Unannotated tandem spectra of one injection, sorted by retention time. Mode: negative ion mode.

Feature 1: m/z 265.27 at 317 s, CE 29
265.01 / 5; 96.74 / 100

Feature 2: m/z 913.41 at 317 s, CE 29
675.18 / 34; 657.12 / 91; 653.20 / 31; 635.27 / 87; 543.38 / 4; 415.25 / 9; 397.03 / 55; 379.08 / 100; 361.14 / 5; 305.06 / 6; 287.12 / 4; 277.17 / 19; 265.26 / 4; 255.29 / 6

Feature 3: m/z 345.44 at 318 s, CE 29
332.41 / 7; 331.26 / 30; 314.25 / 22; 313.25 / 100

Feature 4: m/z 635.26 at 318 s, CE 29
593.14 / 8; 574.95 / 3; 551.03 / 100; 533.16 / 3; 467.33 / 4

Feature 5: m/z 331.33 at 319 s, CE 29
331.30 / 28; 314.31 / 23; 313.33 / 100

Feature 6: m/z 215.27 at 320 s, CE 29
215.13 / 100; 196.04 / 4

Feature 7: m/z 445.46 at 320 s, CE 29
428.51 / 6; 427.44 / 15; 416.42 / 14; 415.41 / 40; 332.27 / 5; 331.19 / 18; 314.23 / 22; 313.27 / 100; 295.38 / 7; 190.91 / 12

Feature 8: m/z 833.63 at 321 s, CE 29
743.88 / 16; 742.80 / 40; 741.84 / 63; 701.71 / 16; 700.74 / 43; 699.63 / 68; 578.50 / 4; 577.39 / 27; 572.48 / 6; 571.30 / 17; 554.26 / 16; 553.34 / 100; 415.18 / 11; 392.33 / 10; 391.31 / 53; 297.17 / 16; 279.20 / 20; 256.25 / 7; 255.22 / 36; 240.97 / 14

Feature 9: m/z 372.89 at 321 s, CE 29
359.47 / 14; 355.31 / 5; 354.38 / 3; 342.42 / 4; 341.33 / 47; 329.26 / 3; 311.16 / 100

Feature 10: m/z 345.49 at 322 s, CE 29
332.34 / 7; 331.31 / 29; 314.23 / 22; 313.24 / 100

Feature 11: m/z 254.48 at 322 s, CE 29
254.42 / 100; 239.11 / 1; 237.27 / 1; 235.36 / 2; 234.36 / 10; 233.49 / 2; 211.15 / 1

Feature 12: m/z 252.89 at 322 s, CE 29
252.62 / 76; 251.31 / 56; 234.36 / 100; 233.50 / 83; 113.04 / 4

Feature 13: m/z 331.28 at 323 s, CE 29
331.28 / 27; 314.32 / 21; 313.36 / 100

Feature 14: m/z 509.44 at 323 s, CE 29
255.33 / 4; 254.33 / 100; 253.24 / 79; 252.59 / 4

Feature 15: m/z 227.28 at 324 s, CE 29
227.13 / 100; 209.27 / 2; 208.20 / 1; 183.17 / 1

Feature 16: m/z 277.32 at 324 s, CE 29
275.22 / 31; 260.19 / 6; 259.14 / 31; 257.25 / 5; 234.16 / 17; 233.13 / 100; 179.06 / 6

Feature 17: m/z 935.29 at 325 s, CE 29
675.26 / 31; 657.10 / 100; 415.19 / 3; 397.15 / 27; 379.13 / 41; 277.15 / 22

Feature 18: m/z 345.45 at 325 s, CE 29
332.44 / 7; 331.35 / 28; 314.31 / 23; 313.31 / 100

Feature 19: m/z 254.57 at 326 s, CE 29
254.30 / 100; 237.12 / 16; 236.18 / 9; 235.24 / 35; 234.49 / 32; 233.64 / 3; 211.03 / 5; 209.29 / 6; 193.22 / 2; 183.00 / 3; 151.08 / 2

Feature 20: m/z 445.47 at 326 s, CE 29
428.49 / 5; 427.44 / 15; 416.30 / 13; 415.32 / 43; 332.35 / 5; 331.21 / 20; 314.29 / 23; 313.27 / 100; 295.15 / 6; 190.91 / 13

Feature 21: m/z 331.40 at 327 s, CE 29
331.29 / 26; 314.22 / 24; 313.16 / 100

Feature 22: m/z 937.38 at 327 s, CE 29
676.30 / 6; 675.31 / 24; 658.25 / 19; 657.18 / 100; 397.06 / 22; 380.10 / 4; 379.03 / 37; 277.20 / 16

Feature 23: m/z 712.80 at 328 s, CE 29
551.51 / 14; 550.53 / 44; 533.55 / 27; 532.42 / 100; 271.14 / 9

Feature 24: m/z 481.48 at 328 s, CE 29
410.38 / 21; 409.38 / 100; 245.02 / 8

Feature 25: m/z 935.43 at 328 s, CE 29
675.37 / 31; 657.18 / 100; 415.29 / 5; 397.16 / 31; 379.18 / 46; 277.26 / 24

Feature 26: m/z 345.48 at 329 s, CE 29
332.22 / 7; 331.29 / 28; 314.24 / 23; 313.26 / 100

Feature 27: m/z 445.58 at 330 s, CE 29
428.35 / 5; 427.37 / 14; 416.40 / 13; 415.33 / 38; 332.39 / 4; 331.35 / 19; 314.28 / 21; 313.32 / 100; 295.24 / 6; 190.97 / 13

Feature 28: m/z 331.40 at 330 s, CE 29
331.31 / 27; 314.27 / 24; 313.29 / 100

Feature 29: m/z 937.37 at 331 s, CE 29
907.63 / 7; 676.40 / 6; 675.30 / 28; 658.22 / 22; 657.25 / 100; 397.16 / 20; 380.19 / 5; 379.17 / 35; 277.25 / 17

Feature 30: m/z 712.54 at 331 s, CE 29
551.60 / 10; 550.54 / 46; 533.60 / 22; 532.52 / 100; 271.18 / 9

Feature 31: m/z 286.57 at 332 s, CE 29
286.37 / 100; 269.18 / 16; 268.33 / 7; 267.34 / 17; 266.36 / 89; 265.61 / 33; 244.80 / 5; 243.21 / 6; 240.17 / 14; 239.10 / 74; 217.17 / 10; 210.97 / 4; 199.24 / 7; 161.16 / 5; 151.03 / 5; 149.07 / 9; 138.95 / 5

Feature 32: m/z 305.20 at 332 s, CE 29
287.13 / 100

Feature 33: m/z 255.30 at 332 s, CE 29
255.27 / 100; 238.27 / 1; 237.24 / 10; 236.10 / 1

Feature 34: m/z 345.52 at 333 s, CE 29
332.23 / 8; 331.18 / 29; 314.23 / 23; 313.29 / 100

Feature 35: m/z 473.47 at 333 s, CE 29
473.33 / 100; 459.37 / 4; 458.31 / 15; 457.35 / 12; 444.41 / 1; 443.42 / 2; 416.23 / 1; 268.16 / 1; 267.17 / 4; 206.19 / 3; 205.16 / 13

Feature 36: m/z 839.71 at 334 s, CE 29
562.32 / 14; 561.34 / 61; 560.38 / 25; 559.32 / 100

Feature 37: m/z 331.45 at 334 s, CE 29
331.26 / 27; 314.22 / 24; 313.28 / 100

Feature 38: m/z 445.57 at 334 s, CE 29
428.51 / 6; 427.41 / 15; 416.30 / 12; 415.35 / 38; 332.25 / 5; 331.27 / 20; 314.23 / 22; 313.20 / 100; 295.26 / 6; 190.92 / 12

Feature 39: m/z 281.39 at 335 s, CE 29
281.26 / 100; 266.31 / 4; 264.27 / 16; 263.22 / 77; 253.16 / 3; 248.35 / 3; 237.14 / 3

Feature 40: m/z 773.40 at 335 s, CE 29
641.65 / 20; 513.36 / 8; 277.08 / 100

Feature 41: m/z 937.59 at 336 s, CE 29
908.58 / 21; 907.64 / 100; 905.41 / 5; 657.24 / 5; 628.28 / 3; 555.29 / 31; 497.28 / 4

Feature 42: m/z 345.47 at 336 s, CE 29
332.28 / 8; 331.26 / 29; 314.26 / 24; 313.22 / 100

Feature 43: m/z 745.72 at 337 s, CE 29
743.76 / 4; 655.67 / 4; 508.32 / 4; 507.32 / 17; 490.35 / 4; 489.30 / 25; 483.33 / 4; 465.29 / 6; 416.25 / 7; 415.28 / 43; 391.15 / 5; 280.33 / 14; 279.29 / 100; 256.17 / 12; 255.15 / 86

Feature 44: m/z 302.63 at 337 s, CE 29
302.39 / 54; 285.17 / 42; 283.50 / 15; 282.56 / 53; 281.87 / 16; 275.28 / 100; 269.20 / 4; 259.20 / 23; 257.35 / 4; 255.32 / 33; 253.43 / 4; 227.14 / 4; 217.14 / 16; 183.04 / 3

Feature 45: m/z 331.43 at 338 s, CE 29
331.34 / 25; 314.30 / 22; 313.30 / 100

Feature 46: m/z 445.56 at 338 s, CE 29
428.42 / 6; 427.36 / 14; 416.40 / 13; 415.40 / 39; 332.38 / 4; 331.38 / 20; 314.36 / 20; 313.30 / 100; 295.33 / 5; 191.03 / 12

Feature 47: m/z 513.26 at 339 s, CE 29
277.19 / 100; 253.08 / 9

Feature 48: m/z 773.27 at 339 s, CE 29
513.06 / 10; 277.22 / 100

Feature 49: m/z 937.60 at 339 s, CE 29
908.63 / 36; 907.68 / 100; 905.54 / 7; 628.36 / 4; 555.34 / 40; 540.33 / 3; 497.18 / 3

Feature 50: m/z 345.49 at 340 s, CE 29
332.31 / 8; 331.20 / 29; 314.23 / 23; 313.26 / 100

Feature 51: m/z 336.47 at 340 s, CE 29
320.34 / 65; 319.44 / 91; 318.24 / 56; 317.38 / 100; 316.64 / 42; 315.25 / 12; 308.13 / 11; 305.13 / 11; 304.01 / 10; 303.32 / 13; 293.93 / 8; 293.31 / 12; 290.69 / 9; 280.17 / 9; 278.72 / 18; 273.35 / 18; 249.19 / 13; 231.30 / 11; 226.37 / 7

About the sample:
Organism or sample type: Nicotiana tabacum
Preparation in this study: Lyophilized leaf (6 mg) extracted in methanol with recovery standards on a MicroLab STAR system; split for LC and GC. LC-MS on Thermo LTQ in positive and negative ion modes.
Run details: method: LC-MS negative ion mode, Thermo LTQ; strain: White Burley; material: leaf
Title: M-CMV infected Nicotiana tabacum
Repository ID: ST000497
